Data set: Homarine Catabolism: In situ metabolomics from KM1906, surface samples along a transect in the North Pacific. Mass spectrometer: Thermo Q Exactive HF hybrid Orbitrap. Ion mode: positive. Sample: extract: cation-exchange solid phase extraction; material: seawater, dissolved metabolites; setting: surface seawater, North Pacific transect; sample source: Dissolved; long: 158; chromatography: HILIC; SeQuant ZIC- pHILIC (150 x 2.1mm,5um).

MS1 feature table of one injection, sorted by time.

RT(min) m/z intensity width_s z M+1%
18.31 442.814 2.0e4 12 - -
18.31 420.832 1.9e4 8 - -
18.31 135.067 1.8e4 65 - -
18.33 552.871 2.2e4 80 - -
18.33 387.912 1.8e4 13 - -
18.34 200.968 1.9e4 73 - -
18.34 81.070 1.6e4 24 - -
18.36 139.988 3.1e4 181 - -
18.36 124.041 2.0e4 17 - -
18.36 100.040 1.9e4 111 - -
18.36 179.064 1.7e4 8 - -
18.36 104.107 1.5e4 33 - -
18.37 444.895 2.0e4 18 - -
18.37 477.869 2.0e4 25 - -
18.37 211.169 1.5e4 7 - -
18.39 397.915 4.0e4 92 - -
18.39 210.196 1.7e4 9 - -
18.39 412.889 1.6e4 16 - -
18.41 504.861 2.0e4 80 - -
18.41 100.051 1.9e4 101 - -
18.41 255.116 1.5e4 11 - -
18.42 476.891 2.2e4 27 - -
18.42 186.149 1.9e4 36 - -
18.42 108.045 1.5e4 9 - -
18.44 475.893 2.6e4 62 - -
18.44 123.081 1.8e4 25 - -
18.44 380.897 1.6e4 24 - -
18.44 227.249 1.6e4 18 - -
18.45 213.077 1.8e4 46 - -
18.45 276.920 1.8e4 13 - -
18.47 99.044 1.5e4 14 - -
18.47 188.948 1.5e4 49 - -
18.48 178.986 3.0e4 46 - -
18.48 457.879 2.6e4 19 - -
18.48 289.248 1.9e4 8 - -
18.48 124.041 1.9e4 13 - -
18.48 295.972 1.5e4 11 - -
18.50 395.919 4.7e4 123 - -
18.50 105.070 1.5e4 64 - -
18.51 473.897 2.7e4 20 - -
18.53 193.002 2.5e4 93 - -
18.53 300.928 2.5e4 33 - -
18.53 424.263 1.8e4 115 - -
18.53 604.821 1.6e4 18 - -
18.55 393.957 1.8e4 39 - -
18.55 373.949 1.7e4 33 - -
18.55 252.045 1.5e4 14 - -
18.56 456.883 2.1e4 35 - -
18.56 149.117 1.7e4 84 - -
18.56 216.159 1.6e4 90 - -
18.56 294.972 1.6e4 22 - -
18.58 469.938 4.9e4 86 - -
18.58 383.877 1.7e4 74 - -
18.58 111.117 1.6e4 23 - -
18.59 151.096 1.7e4 20 - -
18.62 227.250 1.9e4 13 - -
18.62 124.041 1.7e4 36 - -
18.62 121.101 1.7e4 58 - -
18.62 210.196 1.6e4 8 - -
18.62 241.003 1.5e4 18 - -
18.66 175.119 3.2e4 36 - -
18.67 444.895 1.6e4 13 - -
18.69 340.268 1.9e4 80 - -
18.70 596.878 1.5e4 15 - -
18.73 77.039 4.6e4 10 - -
18.73 333.055 2.1e4 32 - -
18.73 522.872 2.0e4 71 - -
18.73 109.076 1.7e4 101 - -
18.73 423.869 1.6e4 8 - -
18.75 159.022 2.9e4 7 - -
18.75 97.051 2.5e4 15 - -
18.75 137.057 2.3e4 12 - -
18.75 500.890 2.2e4 14 - -
18.75 70.041 2.1e4 23 - -
18.75 176.961 1.8e4 22 - -
18.75 86.097 1.6e4 80 - -
18.75 106.065 1.5e4 10 - -
18.76 85.051 4.6e4 14 - -
18.76 123.055 3.0e4 15 - -
18.76 113.046 2.9e4 8 - -
18.76 107.061 1.9e4 25 - -
18.76 189.113 1.6e4 6 - -
18.76 144.081 1.6e4 31 - -
18.76 128.071 1.5e4 36 - -
18.78 120.056 4.2e4 37 - -
18.78 124.051 2.6e4 49 - -
18.78 404.859 2.4e4 45 - -
18.78 600.849 2.0e4 78 - -
18.78 170.154 1.8e4 64 - -
18.78 84.045 1.7e4 17 - -
18.78 198.944 1.7e4 20 - -
18.78 157.122 1.6e4 47 - -
18.78 211.169 1.6e4 21 - -
18.78 150.091 1.5e4 19 - -
18.80 398.913 2.9e4 41 - -
18.80 197.017 1.8e4 14 - -
18.80 198.950 1.6e4 6 - -
18.80 134.096 1.6e4 17 - -
18.80 100.025 1.5e4 7 - -
18.80 108.045 1.5e4 32 - -
18.80 121.051 1.5e4 7 - -
18.81 335.978 2.0e4 50 - -
18.81 75.094 1.9e4 51 - -
18.81 438.842 1.6e4 27 - -
18.83 182.027 1.6e4 37 - -
18.83 101.079 1.5e4 51 - -
18.84 206.140 1.7e4 6 - -
18.86 227.247 1.9e4 17 - -
18.86 294.972 1.8e4 16 - -
18.86 170.118 1.5e4 89 - -
18.87 307.946 2.0e4 9 - -
18.87 317.942 1.5e4 10 - -
18.89 381.880 1.8e4 83 - -
18.89 125.107 1.7e4 27 - -
18.89 111.117 1.7e4 36 - -
18.89 81.070 1.6e4 22 - -
18.90 435.951 2.0e4 70 - -
18.92 480.860 2.0e4 11 - -
18.94 77.039 4.0e4 6 - -
18.94 334.090 1.9e4 35 - -
18.95 199.053 3.2e4 161 - -
18.95 139.112 2.5e4 315 - -
18.95 126.091 1.9e4 11 - -
18.95 477.869 1.7e4 85 - -
18.95 333.056 1.5e4 21 - -
18.97 213.077 2.0e4 33 - -
18.97 173.081 2.0e4 46 - -
18.97 197.154 1.6e4 57 - -
18.98 124.041 2.3e4 32 - -
18.98 212.212 2.0e4 60 - -
18.98 261.121 1.9e4 116 - -
19.00 125.090 1.9e4 164 - -
19.00 380.898 1.6e4 5 - -
19.01 314.147 1.5e4 9 - -
19.06 77.039 4.6e4 50 - -
19.06 159.065 2.5e4 75 - -
19.06 556.843 1.6e4 9 - -
19.06 197.017 1.6e4 34 - -
19.06 322.867 1.5e4 7 - -
19.09 103.087 2.8e4 19 - -
19.11 227.248 1.7e4 13 - -
19.14 317.942 1.6e4 12 - -
19.14 158.096 1.5e4 27 - -
19.15 250.892 1.8e4 26 - -
19.15 229.199 1.7e4 13 - -
19.15 82.066 1.6e4 8 - -
19.15 303.903 1.5e4 13 - -
19.17 124.097 2.0e4 67 - -
19.17 117.066 1.8e4 36 - -
19.17 198.950 1.5e4 9 - -
19.18 169.122 3.3e4 35 - -
19.18 99.044 1.8e4 19 - -
19.20 230.175 1.9e4 45 - -
19.20 211.062 1.5e4 16 - -
19.22 143.040 5.6e4 103 - -
19.22 266.915 1.8e4 95 - -
19.22 143.011 1.7e4 16 - -
19.22 297.960 1.6e4 29 - -
19.22 582.838 1.6e4 30 - -
19.23 127.075 2.7e4 22 - -
19.23 100.025 1.5e4 30 - -
19.25 227.244 1.6e4 7 - -
19.25 138.091 1.5e4 34 - -
19.26 476.891 1.7e4 21 - -
19.26 294.972 1.7e4 17 - -
19.31 271.274 1.5e4 8 - -
19.33 209.154 2.1e4 127 - -
19.33 104.107 1.8e4 35 - -
19.33 195.122 1.6e4 33 - -
19.33 227.247 1.6e4 7 - -
19.33 73.085 1.5e4 13 - -
19.34 124.041 2.4e4 15 - -
19.34 323.910 2.0e4 137 - -
19.34 438.842 1.9e4 14 - -
19.34 211.062 1.8e4 20 - -
19.34 97.051 1.6e4 18 - -
19.36 402.884 3.7e4 22 - -
19.36 421.873 1.8e4 90 - -
19.36 123.081 1.7e4 26 - -
19.36 70.041 1.7e4 13 - -
19.36 340.882 1.5e4 13 - -
19.37 226.053 6.6e4 384 - -
19.37 362.928 2.0e4 13 - -
19.37 600.849 1.5e4 37 - -
19.39 230.140 1.7e4 44 - -
19.39 183.138 1.5e4 20 - -
19.39 67.042 1.5e4 28 - -
19.42 172.116 1.5e4 33 - -
19.43 214.984 2.4e4 86 - -
19.43 84.045 1.5e4 56 - -
19.45 165.091 1.9e4 18 - -
19.45 506.852 1.9e4 124 - -
19.45 151.097 1.8e4 46 - -
19.45 109.076 1.7e4 66 - -
19.48 240.142 1.7e4 32 - -
19.48 222.950 1.6e4 11 - -
19.50 393.958 1.7e4 33 - -
19.50 198.950 1.6e4 28 - -
19.51 195.088 1.8e4 27 - -
19.51 157.122 1.6e4 57 - -
19.51 135.066 1.5e4 44 - -
19.53 212.936 2.3e4 45 - -
19.53 312.040 1.7e4 53 - -
19.53 447.347 1.6e4 19 - -
19.53 380.898 1.6e4 12 - -
19.53 195.121 1.5e4 14 - -
19.54 149.060 6.3e4 497 - -
19.54 103.087 1.9e4 42 - -
19.56 314.886 1.7e4 38 - -
19.56 147.080 1.6e4 15 - -
19.59 213.278 1.7e4 114 - -
19.59 183.138 1.5e4 6 - -
19.61 126.091 1.5e4 15 - -
19.62 227.245 1.6e4 17 - -
19.67 166.064 2.1e4 61 - -
19.67 216.159 1.8e4 79 - -
19.67 438.843 1.7e4 14 - -
19.67 582.838 1.5e4 19 - -
19.70 188.948 1.6e4 48 - -
19.70 504.861 1.5e4 14 - -
19.70 178.123 1.5e4 35 - -
19.72 96.958 7.5e4 116 - -
19.76 207.018 2.5e4 53 - -
19.76 121.101 1.9e4 6 - -
19.76 316.188 1.7e4 51 - -
19.79 124.041 2.3e4 27 - -
19.79 137.057 1.8e4 13 - -
19.79 250.892 1.6e4 44 - -
19.79 159.022 1.6e4 26 - -
19.79 97.051 1.6e4 32 - -
19.79 108.045 1.5e4 21 - -
19.81 318.899 1.6e4 59 - -
19.83 294.972 1.8e4 89 - -
19.83 480.858 1.7e4 19 - -
19.83 130.958 1.5e4 32 - -
19.84 195.138 1.8e4 9 - -
19.84 100.025 1.7e4 27 - -
19.84 170.154 1.5e4 17 - -
19.84 128.071 1.5e4 9 - -
19.86 367.094 2.0e4 33 - -
19.87 124.042 2.0e4 21 - -
19.87 73.065 1.5e4 7 - -
19.87 274.959 1.5e4 22 - -
19.90 198.001 1.9e4 41 - -
19.92 157.086 1.5e4 101 - -
19.93 107.967 2.2e4 135 - -
19.93 398.913 2.1e4 25 - -
19.93 72.045 2.0e4 89 - -
19.93 104.107 1.5e4 9 - -
19.97 480.856 2.2e4 7 - -
19.97 210.930 2.0e4 56 - -
19.97 227.242 1.6e4 8 - -
19.97 150.091 1.5e4 35 - -
19.98 77.039 4.4e4 25 - -
19.98 312.040 1.5e4 13 - -
20.00 186.952 3.6e4 100 - -
20.00 120.024 1.5e4 18 - -
20.01 89.060 1.7e4 104 - -
20.03 121.101 1.6e4 128 - -
20.03 123.081 1.6e4 33 - -
20.03 125.107 1.5e4 24 - -
20.04 151.097 2.0e4 111 - -
20.04 276.921 1.6e4 10 - -
20.04 184.920 1.6e4 77 - -
20.04 484.870 1.5e4 27 - -
20.06 183.102 2.4e4 19 - -
20.06 81.070 1.7e4 65 - -
20.07 227.200 1.6e4 21 - -
20.07 229.199 1.6e4 20 - -
20.09 198.944 1.9e4 71 - -
20.09 333.056 1.5e4 6 - -
20.11 316.188 1.8e4 24 - -
20.11 213.160 1.7e4 22 - -
20.12 198.950 1.6e4 24 - -
20.14 274.936 1.7e4 34 - -
20.15 200.968 2.1e4 97 - -
20.15 383.876 1.7e4 24 - -
20.15 322.867 1.7e4 29 - -
20.15 211.169 1.6e4 43 - -
20.17 156.991 2.6e4 146 - -
20.17 435.950 1.6e4 13 - -
20.20 124.041 2.2e4 37 - -
20.20 170.154 1.6e4 116 - -
20.22 73.065 2.2e4 19 - -
20.25 197.154 1.5e4 25 - -
20.28 379.901 1.5e4 6 - -
20.29 170.118 1.7e4 28 - -
20.31 210.196 1.5e4 8 - -
20.34 96.056 4.5e4 32 - -
20.34 86.097 2.2e4 70 - -
20.34 97.051 2.1e4 31 - -
20.34 108.045 1.9e4 29 - -
20.34 165.067 1.7e4 31 - -
20.34 105.070 1.7e4 15 - -
20.34 211.169 1.5e4 8 - -
20.34 126.091 1.5e4 11 - -
20.36 159.022 1.9e4 18 - -
20.36 109.076 1.5e4 22 - -
20.37 334.090 1.9e4 16 - -
20.37 128.082 1.5e4 10 - -
20.37 164.971 1.5e4 107 - -
20.39 84.045 1.6e4 31 - -
20.39 179.064 1.5e4 69 - -
20.40 333.056 1.8e4 18 - -
20.40 158.117 1.7e4 67 - -
20.40 399.347 1.5e4 9 - -
20.40 218.895 1.5e4 61 - -
20.40 239.932 1.5e4 7 - -
20.42 70.041 2.1e4 13 - -
20.42 218.984 1.9e4 45 - -
20.47 314.886 1.5e4 14 - -
20.48 77.039 4.7e4 21 - -
20.48 212.212 1.9e4 53 - -
20.48 166.050 1.9e4 7 - -
20.48 289.248 1.8e4 9 - -
20.48 185.154 1.8e4 37 - -
20.48 230.140 1.7e4 48 - -
20.48 144.081 1.5e4 21 - -
20.50 229.072 7.5e4 424 - -
20.50 236.113 5.0e4 415 - -
20.50 117.102 2.0e4 254 - -
20.50 421.873 1.7e4 34 - -
20.50 227.243 1.7e4 30 - -
20.50 170.117 1.6e4 7 - -
20.50 195.122 1.5e4 29 - -
20.51 159.065 2.1e4 56 - -
20.51 367.094 1.9e4 8 - -
20.53 141.091 2.9e4 91 - -
20.53 103.087 2.4e4 21 - -
20.53 380.858 2.0e4 19 - -
20.53 506.852 1.8e4 50 - -
20.53 308.885 1.8e4 81 - -
20.53 112.095 1.8e4 7 - -
20.53 276.921 1.7e4 80 - -
20.53 75.094 1.7e4 34 - -
20.53 226.904 1.7e4 18 - -
20.53 303.903 1.5e4 18 - -
20.54 124.041 2.2e4 25 - -
20.54 420.332 1.5e4 19 - -
20.56 143.107 2.9e4 53 - -
20.56 249.185 2.1e4 199 - -
20.56 227.245 2.0e4 16 - -
20.56 536.863 1.9e4 49 - -
20.56 352.909 1.5e4 21 - -
20.57 373.946 1.7e4 48 - -
20.60 114.066 2.9e4 92 - -
20.62 261.143 2.8e4 11 - -
20.62 210.930 1.8e4 12 - -
20.62 240.142 1.6e4 54 - -
20.62 197.154 1.5e4 30 - -
20.64 155.107 3.7e4 287 - -
20.64 309.041 3.6e4 21 - -
20.64 142.996 2.5e4 54 - -
20.64 211.062 1.8e4 118 - -
20.64 424.263 1.6e4 18 - -
20.65 125.071 7.3e4 85 - -
20.65 126.066 3.6e4 141 - -
20.65 300.928 1.8e4 32 - -
20.65 198.944 1.7e4 28 - -
20.65 155.118 1.6e4 18 - -
20.65 120.024 1.5e4 12 - -
20.67 217.107 4.5e4 447 - -
20.67 340.268 1.9e4 68 - -
20.67 322.867 1.9e4 28 - -
20.67 93.070 1.8e4 38 - -
20.67 119.086 1.5e4 45 - -
20.68 130.958 1.6e4 49 - -
20.70 77.039 5.1e4 34 - -
20.70 105.034 3.3e4 50 - -
20.70 136.076 2.3e4 136 - -
20.70 138.091 2.0e4 13 - -
20.70 171.959 1.9e4 9 - -
20.70 135.067 1.7e4 57 - -
20.70 362.928 1.5e4 42 - -
20.71 151.112 2.5e4 35 - -
20.71 125.096 2.4e4 142 - -
20.73 367.094 1.9e4 10 - -
20.73 477.868 1.9e4 13 - -
20.73 233.122 1.8e4 12 - -
20.73 392.960 1.5e4 77 - -
20.74 127.112 2.3e4 120 - -
20.78 107.086 3.1e4 108 - -
20.78 124.041 2.2e4 13 - -
20.78 265.177 1.9e4 35 - -
20.79 323.910 1.6e4 23 - -
20.79 227.242 1.6e4 21 - -
20.79 125.060 1.6e4 13 - -
20.79 381.880 1.5e4 20 - -
20.81 404.859 1.9e4 39 - -
20.82 153.127 1.5e4 8 - -
20.87 336.326 1.7e4 25 - -
20.87 91.030 1.5e4 37 - -
20.90 198.001 1.7e4 21 - -
20.92 85.051 5.1e4 18 - -
20.92 107.061 1.9e4 14 - -
20.92 105.070 1.7e4 52 - -
20.92 86.097 1.5e4 30 - -
20.93 70.041 2.0e4 21 - -
20.93 97.051 1.8e4 21 - -
20.93 146.926 1.6e4 8 - -
